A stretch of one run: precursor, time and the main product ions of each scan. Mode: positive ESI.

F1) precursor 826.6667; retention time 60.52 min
767.5437 / 999; 184.0694 / 440; 685.8057 / 116; 783.6078 / 76; 641.6293 / 74; 643.0558 / 55; 808.5116 / 52; 570.5286 / 48; 797.9436 / 47; 186.0396 / 44

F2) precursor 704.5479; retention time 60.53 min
313.2695 / 999; 184.0708 / 224; 392.2873 / 161; 294.3118 / 81; 257.2441 / 49; 341.3002 / 47

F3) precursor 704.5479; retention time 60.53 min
392.3294 / 999; 313.2804 / 202; 686.5844 / 193; 184.0412 / 68; 364.3835 / 51

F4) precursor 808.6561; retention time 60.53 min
264.2652 / 999; 252.2655 / 196; 184.0709 / 127; 282.2755 / 95

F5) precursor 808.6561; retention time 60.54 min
628.6323 / 999; 646.6578 / 434; 630.6711 / 111; 616.6556 / 75

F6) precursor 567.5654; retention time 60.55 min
282.2474 / 999; 310.3217 / 706; 283.3418 / 573; 549.7897 / 555; 311.3204 / 549; 281.3178 / 537; 328.3239 / 346; 511.4362 / 170; 327.3699 / 135; 329.2493 / 81

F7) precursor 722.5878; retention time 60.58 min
184.0707 / 999; 185.0742 / 255; 186.0751 / 110

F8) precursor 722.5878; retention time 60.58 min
183.9950 / 999; 185.0934 / 401; 599.6570 / 389; 577.7460 / 187; 539.5222 / 119; 703.4850 / 105; 484.5405 / 75; 437.2104 / 70; 457.4531 / 69; 704.6769 / 50

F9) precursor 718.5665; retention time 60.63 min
184.0816 / 999; 699.7850 / 129; 657.5710 / 99; 691.3660 / 83; 379.3774 / 76; 658.5033 / 55; 593.5358 / 45; 462.4263 / 45

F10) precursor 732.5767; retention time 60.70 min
184.0707 / 999; 368.3192 / 235; 369.3224 / 160; 367.3160 / 133; 340.2882 / 62; 339.2849 / 43

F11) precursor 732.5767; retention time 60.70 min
184.0062 / 999; 364.2147 / 411; 365.2407 / 404; 714.6781 / 346; 366.3442 / 207; 368.2968 / 176; 393.3921 / 171; 369.3152 / 119; 367.3825 / 118; 713.8060 / 105

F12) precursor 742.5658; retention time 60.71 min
351.2848 / 999; 184.0708 / 890; 365.3004 / 428; 379.3157 / 412; 683.4888 / 306; 337.2695 / 254; 392.2874 / 245; 259.2386 / 142; 339.2848 / 137; 537.5161 / 112

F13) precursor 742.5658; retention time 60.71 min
683.5786 / 999; 475.2243 / 232; 724.3000 / 112; 392.1692 / 107; 684.5383 / 90; 699.5537 / 80; 485.3411 / 78; 653.7729 / 78; 474.4263 / 76; 184.0792 / 65

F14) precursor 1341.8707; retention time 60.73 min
1323.9731 / 999; 1144.4742 / 146; 1125.0457 / 129; 376.1564 / 127; 367.2011 / 120; 1269.2574 / 118; 975.3751 / 116; 614.6086 / 111; 708.7092 / 95; 286.2716 / 92

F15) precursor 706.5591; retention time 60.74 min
184.2113 / 999; 543.8809 / 880; 341.2788 / 735; 494.4088 / 655; 353.3780 / 487; 697.2581 / 366; 550.2627 / 349; 663.7672 / 340; 282.9099 / 327; 683.1746 / 276

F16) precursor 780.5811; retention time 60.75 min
389.2996 / 999; 392.2867 / 208; 294.3113 / 143; 121.0995 / 65; 95.0844 / 59; 93.0688 / 48

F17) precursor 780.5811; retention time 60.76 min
392.2991 / 999; 389.2770 / 372; 762.5514 / 202

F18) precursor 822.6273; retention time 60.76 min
183.9720 / 999; 554.3409 / 115; 763.6797 / 112; 681.6136 / 66

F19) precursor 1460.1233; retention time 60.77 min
730.5581 / 999; 589.5979 / 208; 364.2167 / 174; 952.8002 / 145; 367.3798 / 129; 392.4352 / 101; 981.0077 / 62; 712.5875 / 43

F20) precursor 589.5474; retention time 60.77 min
95.0844 / 999; 279.2646 / 820; 121.0996 / 748; 135.1151 / 590; 109.0999 / 561; 97.1001 / 523; 307.2952 / 392; 93.0688 / 348; 149.1305 / 333; 97.0637 / 332

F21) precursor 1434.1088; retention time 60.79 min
730.6619 / 999; 704.6130 / 580; 392.3257 / 409; 364.2392 / 199; 980.8944 / 167; 589.5872 / 120; 563.6471 / 116; 954.9486 / 101; 926.9447 / 100; 339.3099 / 66

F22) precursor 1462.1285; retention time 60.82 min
731.6542 / 999; 732.6692 / 661; 730.6382 / 605; 590.6893 / 259; 393.3116 / 258; 364.3679 / 215; 392.3596 / 200; 954.9573 / 199; 982.0209 / 139; 982.9910 / 111

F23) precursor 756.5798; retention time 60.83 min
697.6115 / 999; 390.3614 / 505; 712.6891 / 357; 738.7773 / 163; 367.3599 / 158; 711.7191 / 138; 418.3111 / 120; 713.6501 / 112; 696.6908 / 79; 737.9299 / 76

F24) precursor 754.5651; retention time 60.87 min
363.2848 / 999; 710.5082 / 361; 164.0062 / 289; 392.2876 / 273; 711.5112 / 140; 391.3157 / 126; 120.9647 / 121; 271.2386 / 93; 590.5507 / 82; 612.5324 / 65

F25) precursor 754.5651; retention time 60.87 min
710.5582 / 999; 711.5237 / 130; 414.3356 / 69; 709.5575 / 61; 415.2652 / 53

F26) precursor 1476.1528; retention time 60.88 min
605.7095 / 999; 746.6620 / 564; 730.5702 / 384; 772.7822 / 139; 604.7192 / 121; 956.6400 / 85; 1335.0304 / 65; 731.2026 / 47; 589.6871 / 46; 631.6077 / 44

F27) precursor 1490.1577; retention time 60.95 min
772.6733 / 999; 718.6210 / 988; 746.6381 / 925; 744.7188 / 822; 786.6525 / 210; 1431.2024 / 206; 955.7118 / 203; 732.7098 / 130; 619.8126 / 114; 929.7633 / 92

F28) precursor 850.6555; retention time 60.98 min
184.0358 / 999; 791.7328 / 302; 841.4008 / 119; 792.8947 / 86; 811.7524 / 70; 528.5347 / 52

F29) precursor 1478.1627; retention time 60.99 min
746.7266 / 999; 718.7678 / 897; 706.6351 / 819; 772.7021 / 679; 760.8251 / 678; 732.6382 / 513; 720.7035 / 448; 774.8215 / 233; 734.6418 / 213; 606.7013 / 200

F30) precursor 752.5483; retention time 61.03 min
164.0062 / 999; 184.0708 / 824; 709.5048 / 738; 120.9646 / 674; 307.2953 / 421; 185.0743 / 324; 441.2318 / 307; 611.5294 / 276; 589.5471 / 265; 186.0750 / 244

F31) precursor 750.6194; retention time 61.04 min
184.0012 / 999; 184.9669 / 208; 186.0564 / 87; 626.7081 / 47

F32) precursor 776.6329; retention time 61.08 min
184.0708 / 999; 185.0744 / 240; 186.0751 / 105

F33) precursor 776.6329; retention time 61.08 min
184.0159 / 999; 185.0411 / 259; 186.0063 / 115; 652.7776 / 79; 733.6692 / 53

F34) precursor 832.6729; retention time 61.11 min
773.5637 / 999; 183.9940 / 465; 649.6231 / 264; 185.0191 / 240; 482.4344 / 223; 652.8605 / 168; 770.6501 / 113; 814.6666 / 108; 447.3755 / 97; 746.6610 / 84

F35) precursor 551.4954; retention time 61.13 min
551.4952 / 999; 95.0844 / 436; 109.0998 / 310; 239.2334 / 259; 123.1153 / 177; 97.1000 / 125; 137.1306 / 85; 221.2234 / 49; 111.1155 / 44; 151.1460 / 33

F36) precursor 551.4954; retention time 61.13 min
239.1889 / 999; 495.3600 / 77; 137.1119 / 54; 165.1497 / 50; 297.3604 / 46; 496.3397 / 43

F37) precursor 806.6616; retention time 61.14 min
184.0707 / 999; 415.3146 / 408; 389.2999 / 199; 185.0743 / 93; 146.9800 / 80; 392.2835 / 76; 361.2692 / 71; 186.0756 / 71; 93.0685 / 65; 417.3336 / 54

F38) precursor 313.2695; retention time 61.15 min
313.2699 / 999; 95.0845 / 501; 109.0999 / 299; 257.2441 / 274; 97.1001 / 140; 123.1154 / 136; 103.0742 / 72; 137.1308 / 60; 239.2336 / 57; 117.0898 / 41

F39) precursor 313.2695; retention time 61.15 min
257.2765 / 999; 239.1258 / 923; 95.1203 / 218; 109.1451 / 140; 123.0762 / 134; 221.2026 / 84; 151.1686 / 71; 71.1036 / 51; 67.0005 / 43

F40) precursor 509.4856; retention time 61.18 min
453.3109 / 999; 481.2109 / 789; 491.1964 / 681; 240.0807 / 564; 223.0178 / 297; 237.8045 / 165; 283.3013 / 132; 236.7807 / 126

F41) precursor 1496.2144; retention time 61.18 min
748.6758 / 999; 749.6713 / 194; 762.6943 / 168; 747.7014 / 153; 746.7632 / 129; 931.7297 / 86

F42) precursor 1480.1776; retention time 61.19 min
748.6448 / 999; 732.5755 / 774; 760.7152 / 551; 774.8643 / 483; 720.6268 / 411; 746.6502 / 287; 733.9199 / 259; 750.4662 / 253; 734.6390 / 250; 706.7119 / 208

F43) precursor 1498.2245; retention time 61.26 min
749.6725 / 999; 748.6649 / 814; 750.6346 / 162; 763.6613 / 149; 762.7067 / 132; 932.7296 / 88; 1438.2717 / 78; 931.6995 / 63; 764.7975 / 40

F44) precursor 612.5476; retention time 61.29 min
264.2458 / 999; 339.3018 / 480; 595.5860 / 473; 313.2631 / 356; 577.5895 / 345; 366.4360 / 90; 594.6954 / 71

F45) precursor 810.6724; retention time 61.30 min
630.6342 / 999; 648.6691 / 481; 629.6855 / 333; 751.6166 / 193; 628.6732 / 181; 647.6421 / 145; 632.6139 / 126; 631.6936 / 66

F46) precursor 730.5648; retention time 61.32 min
339.2845 / 999; 392.2871 / 235; 367.3156 / 189; 294.3115 / 110; 95.0844 / 47; 135.1150 / 46; 121.0995 / 45; 364.2563 / 45

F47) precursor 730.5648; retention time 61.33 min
392.2811 / 999; 339.2370 / 247; 712.5896 / 200; 364.2394 / 198; 367.4141 / 56

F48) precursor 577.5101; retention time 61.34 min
95.0844 / 999; 577.5110 / 954; 109.0998 / 740; 97.1000 / 420; 123.1153 / 330; 135.1150 / 318; 121.0996 / 304; 265.2492 / 238; 111.1155 / 165; 149.1304 / 164

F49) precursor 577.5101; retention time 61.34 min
265.2445 / 999; 239.1600 / 689; 321.3106 / 291; 313.3440 / 178; 137.1273 / 141; 504.6968 / 79; 221.2630 / 73; 251.2882 / 73; 149.1175 / 59; 165.1605 / 55

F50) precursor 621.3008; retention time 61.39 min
621.3008 / 999; 223.0485 / 685; 433.1482 / 558; 279.1105 / 461; 271.2019 / 448; 453.1168 / 431; 509.1785 / 380; 215.1398 / 311; 397.0545 / 177; 335.1729 / 160

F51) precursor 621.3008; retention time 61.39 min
565.2785 / 999; 433.2427 / 855; 509.2783 / 332; 335.1993 / 265; 602.7288 / 181; 603.6393 / 121; 271.2511 / 97; 377.1578 / 88; 453.2081 / 79; 279.2638 / 68

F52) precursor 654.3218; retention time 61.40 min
184.0709 / 999; 311.2906 / 96; 223.9925 / 83; 361.9044 / 79; 616.6289 / 78; 283.2574 / 78; 513.7718 / 73; 331.1117 / 71; 355.1942 / 71; 426.2598 / 68

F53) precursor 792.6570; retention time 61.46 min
612.6286 / 999; 264.2062 / 418; 630.6224 / 303; 614.6417 / 134

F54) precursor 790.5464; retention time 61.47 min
605.6254 / 999; 184.0025 / 443; 185.0825 / 155; 772.7543 / 141; 731.7288 / 119; 747.6270 / 106; 186.1421 / 49

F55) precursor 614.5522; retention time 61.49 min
597.5741 / 999; 579.5519 / 469; 340.3888 / 301; 314.3713 / 261; 341.3262 / 201; 264.2943 / 157; 265.3017 / 155; 415.2662 / 149; 313.3069 / 143; 357.1264 / 116

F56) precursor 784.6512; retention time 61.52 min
184.0536 / 999; 725.5671 / 849; 622.8705 / 375; 724.5311 / 345; 766.4277 / 338; 604.7447 / 324; 728.4564 / 268; 603.7897 / 212; 464.4941 / 190; 566.1622 / 168

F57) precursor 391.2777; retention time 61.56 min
294.3479 / 999; 279.2731 / 544; 149.0769 / 497; 113.0607 / 477; 261.1120 / 345; 349.2134 / 290; 373.2700 / 194; 346.2375 / 169; 293.2947 / 147; 167.0548 / 120

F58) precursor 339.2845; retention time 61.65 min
265.3147 / 999; 321.3162 / 674; 247.1927 / 669; 135.1655 / 195; 163.1927 / 186; 322.2892 / 170; 149.1212 / 151; 279.3087 / 132; 283.3138 / 129; 111.0975 / 101

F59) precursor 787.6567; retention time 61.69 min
184.1221 / 999; 769.6946 / 198; 728.5206 / 165; 663.6970 / 92; 397.4232 / 80; 185.0628 / 77; 689.3402 / 70

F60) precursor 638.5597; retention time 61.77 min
622.6927 / 999; 340.2945 / 862; 604.5590 / 846; 339.2888 / 724; 621.9701 / 109; 312.3012 / 89; 283.3027 / 85; 311.3828 / 74; 284.3214 / 70

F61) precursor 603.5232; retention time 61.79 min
265.2214 / 999; 339.3483 / 424; 529.5083 / 332; 247.2044 / 223; 321.2508 / 198; 547.6057 / 136; 511.5881 / 94; 585.5783 / 83; 163.0344 / 54; 135.0220 / 54

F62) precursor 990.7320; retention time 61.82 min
972.7587 / 999; 648.8130 / 228; 426.1025 / 117; 810.9160 / 67; 973.3667 / 51; 761.3920 / 48; 927.7284 / 42

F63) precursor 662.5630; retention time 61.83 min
341.3004 / 999; 203.1766 / 276; 95.0842 / 178; 361.2693 / 146; 287.2322 / 132; 269.2234 / 130; 119.0839 / 111; 109.1003 / 100; 105.0683 / 85; 133.0992 / 80

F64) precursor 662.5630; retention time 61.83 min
266.2168 / 999; 341.2231 / 894; 644.5662 / 680; 265.1539 / 618; 569.7874 / 560; 645.6931 / 545; 503.4985 / 511; 321.2221 / 436; 143.0976 / 313; 250.8115 / 291

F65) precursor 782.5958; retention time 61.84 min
184.0707 / 999; 393.3314 / 932; 146.9796 / 412; 95.0844 / 346; 337.2690 / 342; 292.2962 / 279; 109.0999 / 232; 97.1000 / 153; 390.2718 / 143; 121.0997 / 125

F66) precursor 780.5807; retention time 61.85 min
420.3273 / 999; 737.6141 / 487; 392.2595 / 328; 721.6228 / 302; 762.6649 / 291; 361.3859 / 182; 389.4631 / 61; 639.6906 / 51; 736.9939 / 48; 617.6576 / 42

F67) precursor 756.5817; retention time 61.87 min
393.3318 / 999; 365.3008 / 905; 337.2697 / 494; 367.3162 / 327; 392.2878 / 178; 364.2570 / 148; 339.2850 / 143; 95.0845 / 142; 109.0999 / 101; 273.2543 / 90

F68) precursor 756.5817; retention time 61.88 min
392.3604 / 999; 364.2112 / 781; 738.5990 / 429; 420.3529 / 360; 393.3927 / 307; 390.3322 / 199; 365.4101 / 186; 739.7163 / 161; 697.5607 / 91; 698.3511 / 89

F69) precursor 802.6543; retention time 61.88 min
184.0215 / 999; 185.0250 / 159; 759.6196 / 118; 661.7531 / 89; 185.8974 / 73

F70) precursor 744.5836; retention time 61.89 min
184.0707 / 999; 339.2846 / 165; 367.3156 / 142; 603.5258 / 74

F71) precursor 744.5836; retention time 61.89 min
184.0641 / 999; 726.7384 / 354; 701.4747 / 307; 685.0757 / 192; 589.7427 / 147; 685.7238 / 114; 669.8092 / 111; 474.4395 / 110; 728.4012 / 69; 687.1814 / 65

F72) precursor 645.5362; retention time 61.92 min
287.2330 / 999; 341.3006 / 633; 269.2227 / 467; 203.1765 / 350; 189.1611 / 237; 259.2385 / 182; 645.5275 / 174; 361.2689 / 148; 175.1456 / 143; 133.0993 / 94

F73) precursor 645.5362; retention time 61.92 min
287.2033 / 999; 341.2427 / 638; 627.6719 / 612; 269.2741 / 257; 361.3764 / 229; 189.1797 / 112; 203.1275 / 86; 259.2606 / 79; 355.3941 / 48; 307.3104 / 46

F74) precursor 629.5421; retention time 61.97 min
313.2487 / 999; 629.5421 / 557; 387.2848 / 246; 201.1610 / 230; 295.2383 / 204; 215.1765 / 191; 331.2589 / 102; 173.1302 / 87; 159.1148 / 86; 131.0839 / 82

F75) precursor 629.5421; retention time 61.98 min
389.2995 / 999; 611.5721 / 976; 387.2679 / 743; 313.1987 / 564; 295.2004 / 196; 215.1682 / 126; 369.3358 / 86; 537.5400 / 85; 331.2486 / 73; 201.1655 / 70

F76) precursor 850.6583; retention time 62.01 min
184.0020 / 999; 791.5048 / 148; 667.4932 / 79; 185.0348 / 51; 564.5337 / 42

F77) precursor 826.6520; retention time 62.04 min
183.9830 / 999; 817.2252 / 305; 184.8755 / 154; 767.6526 / 149; 560.5135 / 96; 735.7729 / 95; 461.0482 / 71; 680.2491 / 67; 185.9862 / 52; 511.7635 / 51

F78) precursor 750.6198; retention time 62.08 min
183.9639 / 999; 184.9631 / 289; 185.9814 / 104

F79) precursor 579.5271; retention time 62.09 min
266.2804 / 999; 95.0843 / 623; 97.1001 / 457; 267.2839 / 432; 109.0998 / 349; 579.5219 / 267; 121.0995 / 261; 312.3215 / 253; 561.5703 / 250; 123.1152 / 248

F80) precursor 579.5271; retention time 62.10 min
549.3198 / 999; 537.4528 / 972; 221.2692 / 699; 455.3086 / 399; 326.3467 / 333; 533.5030 / 300; 456.4623 / 289; 493.2184 / 285; 399.1200 / 258; 267.1977 / 257

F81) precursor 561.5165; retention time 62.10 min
95.0844 / 999; 97.1001 / 963; 109.0999 / 711; 111.1155 / 417; 123.1153 / 402; 263.2334 / 367; 121.0996 / 335; 135.1150 / 233; 137.1306 / 202; 133.0996 / 177

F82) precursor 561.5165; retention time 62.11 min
307.2512 / 999; 543.4853 / 450; 532.6155 / 391; 337.2756 / 368; 351.2826 / 208; 534.9456 / 174; 121.0025 / 103; 408.3813 / 79; 347.3706 / 66; 106.9060 / 57

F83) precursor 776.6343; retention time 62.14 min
184.0424 / 999; 185.0245 / 277; 186.0455 / 103

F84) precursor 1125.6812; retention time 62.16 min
1011.7448 / 999; 955.5531 / 822; 1067.8102 / 449; 899.5022 / 243; 956.6550 / 69; 1107.9237 / 67

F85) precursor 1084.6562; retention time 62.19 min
1067.6466 / 999; 1011.7375 / 356; 773.5967 / 85; 780.4342 / 75; 828.6023 / 71; 728.5814 / 56; 982.1409 / 52; 822.7937 / 48; 746.7043 / 42

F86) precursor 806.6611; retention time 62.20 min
184.0706 / 999; 387.2842 / 492; 361.2692 / 260; 492.3755 / 188; 278.2804 / 166; 146.9800 / 150; 446.3318 / 102; 420.3169 / 102; 763.5412 / 94; 93.0689 / 75

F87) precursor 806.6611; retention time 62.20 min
747.5757 / 999; 763.6652 / 841; 492.5577 / 690; 420.3614 / 443; 446.4615 / 425; 788.7308 / 275; 776.9806 / 220; 591.6494 / 218; 665.6958 / 193; 748.7426 / 178

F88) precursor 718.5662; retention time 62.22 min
379.4676 / 999; 618.4595 / 968; 660.4427 / 623; 643.6848 / 617; 349.3148 / 537; 701.2994 / 534; 698.9387 / 402; 184.1204 / 343; 229.8987 / 226; 522.8560 / 221

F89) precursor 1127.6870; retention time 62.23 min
1013.5845 / 999; 1069.6034 / 823; 957.5762 / 754; 956.6637 / 371; 1012.5356 / 366; 1067.8049 / 342; 1109.9132 / 187; 901.4609 / 164; 900.5874 / 159; 1011.8523 / 145

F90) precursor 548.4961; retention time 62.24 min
107.0477 / 999; 149.0576 / 665; 167.0670 / 111; 163.1093 / 101; 431.7110 / 42; 267.1586 / 41

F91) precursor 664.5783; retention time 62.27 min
608.4238 / 999; 311.2912 / 231; 309.3369 / 219; 607.5171 / 120; 552.3926 / 114; 647.7251 / 113; 646.8804 / 59

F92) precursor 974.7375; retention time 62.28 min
956.6125 / 999; 632.7772 / 488; 650.7588 / 388; 812.8074 / 251; 957.7405 / 248; 914.6340 / 241; 648.6328 / 148; 631.6642 / 145; 649.8421 / 92; 691.5602 / 77

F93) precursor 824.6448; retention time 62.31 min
183.9775 / 999; 765.5967 / 280; 683.6295 / 136; 781.6693 / 58; 764.6060 / 41

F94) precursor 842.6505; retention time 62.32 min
184.0305 / 999; 787.3486 / 93; 824.6912 / 68; 684.1023 / 54; 657.7156 / 52; 697.7605 / 49; 783.7246 / 41

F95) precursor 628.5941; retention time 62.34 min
262.2495 / 999; 280.2600 / 196; 250.2498 / 115; 264.2652 / 113

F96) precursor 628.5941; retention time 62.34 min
610.6266 / 999; 262.2255 / 620; 628.6011 / 182; 598.6484 / 148; 264.2346 / 66; 280.3165 / 65

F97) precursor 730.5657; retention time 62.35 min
339.2847 / 999; 367.3158 / 270; 392.2872 / 160; 294.3116 / 61; 184.0708 / 47

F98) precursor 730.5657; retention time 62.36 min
675.2614 / 999; 392.2663 / 221; 619.4015 / 138; 686.7096 / 79; 703.1169 / 69; 711.3822 / 60; 607.5375 / 58; 716.2042 / 53; 676.2035 / 52; 541.3551 / 41

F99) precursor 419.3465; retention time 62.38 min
167.0889 / 999; 148.9974 / 564; 107.0761 / 440; 322.3849 / 328; 419.3484 / 245; 410.9169 / 89; 321.3693 / 72

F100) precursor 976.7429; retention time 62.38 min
958.7708 / 999; 634.7257 / 161; 633.7985 / 112; 632.7391 / 59

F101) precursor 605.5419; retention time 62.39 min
95.0843 / 999; 109.0997 / 692; 97.0999 / 503; 121.0995 / 401; 135.1149 / 339; 123.1152 / 286; 111.1154 / 242; 93.0687 / 200; 107.0841 / 179; 149.1304 / 155

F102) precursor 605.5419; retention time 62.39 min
265.2166 / 999; 267.2759 / 456; 587.5869 / 267; 530.9666 / 230; 266.3051 / 217; 340.3550 / 180; 549.4229 / 172; 247.2228 / 132; 137.1469 / 114; 532.6215 / 111

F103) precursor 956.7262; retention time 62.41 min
264.2649 / 999; 252.2653 / 144; 282.2752 / 137; 632.6252 / 77; 616.6305 / 75; 614.6145 / 41

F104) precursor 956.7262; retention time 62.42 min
614.6875 / 999; 632.6423 / 955; 264.2321 / 487; 616.6935 / 177; 794.7015 / 105; 602.7039 / 69

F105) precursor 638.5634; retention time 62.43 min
311.2901 / 999; 283.2591 / 925

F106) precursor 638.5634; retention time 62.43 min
311.2232 / 999; 283.2000 / 908; 620.5594 / 64; 356.3856 / 44

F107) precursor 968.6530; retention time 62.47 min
950.6775 / 999; 949.6631 / 894; 908.5613 / 787; 385.3024 / 345; 715.4631 / 341; 535.9726 / 329; 912.6002 / 291; 822.7114 / 282; 711.5033 / 262; 810.6366 / 261

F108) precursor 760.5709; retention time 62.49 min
184.0331 / 999

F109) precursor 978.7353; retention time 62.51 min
960.8362 / 999; 959.7462 / 244; 796.7692 / 225; 634.8956 / 111; 855.5886 / 85; 946.2919 / 73; 654.5287 / 69; 454.4436 / 62; 619.7121 / 61; 390.9441 / 58

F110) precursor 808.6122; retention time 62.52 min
184.0703 / 999; 146.9796 / 457; 417.3303 / 310; 95.0843 / 285; 363.2843 / 253; 294.3110 / 214; 93.0687 / 211; 121.0994 / 204; 107.0839 / 156; 109.0997 / 148

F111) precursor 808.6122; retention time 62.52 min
749.5638 / 999; 392.3690 / 254; 790.7377 / 171; 446.3672 / 149; 628.6395 / 143; 417.4007 / 109; 625.5895 / 106; 418.4128 / 47; 667.6603 / 46

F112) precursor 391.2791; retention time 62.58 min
294.3605 / 999; 299.3342 / 349; 373.3428 / 303; 159.1499 / 231; 149.0995 / 154; 121.0689 / 147; 173.2101 / 118; 147.0586 / 116; 251.1633 / 100; 247.1689 / 90

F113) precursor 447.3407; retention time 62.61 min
149.0212 / 999; 447.3345 / 327; 349.3610 / 258; 248.9821 / 45

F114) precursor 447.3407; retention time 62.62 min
349.4341 / 999; 415.7070 / 740; 299.1196 / 418; 289.3170 / 197; 215.0859 / 118; 341.2184 / 69

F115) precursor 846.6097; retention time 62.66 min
184.0706 / 999; 146.9797 / 331; 120.9645 / 212; 164.0060 / 176; 705.5692 / 141; 185.0742 / 110; 186.0749 / 79; 397.3621 / 67; 663.5568 / 63; 124.9982 / 61

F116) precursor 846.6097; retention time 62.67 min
787.6826 / 999; 803.6438 / 410; 705.5844 / 167; 828.8440 / 56; 663.5602 / 53

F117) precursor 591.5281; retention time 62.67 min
591.5257 / 999; 95.0844 / 797; 109.0998 / 606; 385.2237 / 445; 97.1000 / 415; 123.1152 / 298; 135.1149 / 266; 121.0996 / 261; 347.1723 / 244; 291.1106 / 230

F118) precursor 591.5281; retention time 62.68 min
309.1827 / 999; 572.7176 / 775; 517.6024 / 669; 442.4070 / 544; 265.2854 / 537; 254.2810 / 404; 233.2673 / 389; 490.3539 / 353; 333.8095 / 313; 155.1698 / 306

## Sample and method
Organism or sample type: Homo sapiens
Mass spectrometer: LTQ Orbitrap Velos
Study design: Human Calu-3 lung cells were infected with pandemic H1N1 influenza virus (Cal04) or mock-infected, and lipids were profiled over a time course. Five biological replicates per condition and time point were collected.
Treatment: mock infection
Extract: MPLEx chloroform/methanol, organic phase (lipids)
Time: 24 h
Method: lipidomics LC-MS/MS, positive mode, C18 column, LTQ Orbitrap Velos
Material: cultured lung cells, lipid extract
Strain: Calu-3
Project: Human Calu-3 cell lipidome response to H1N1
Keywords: omics, lipidomics, H7N9
Accession: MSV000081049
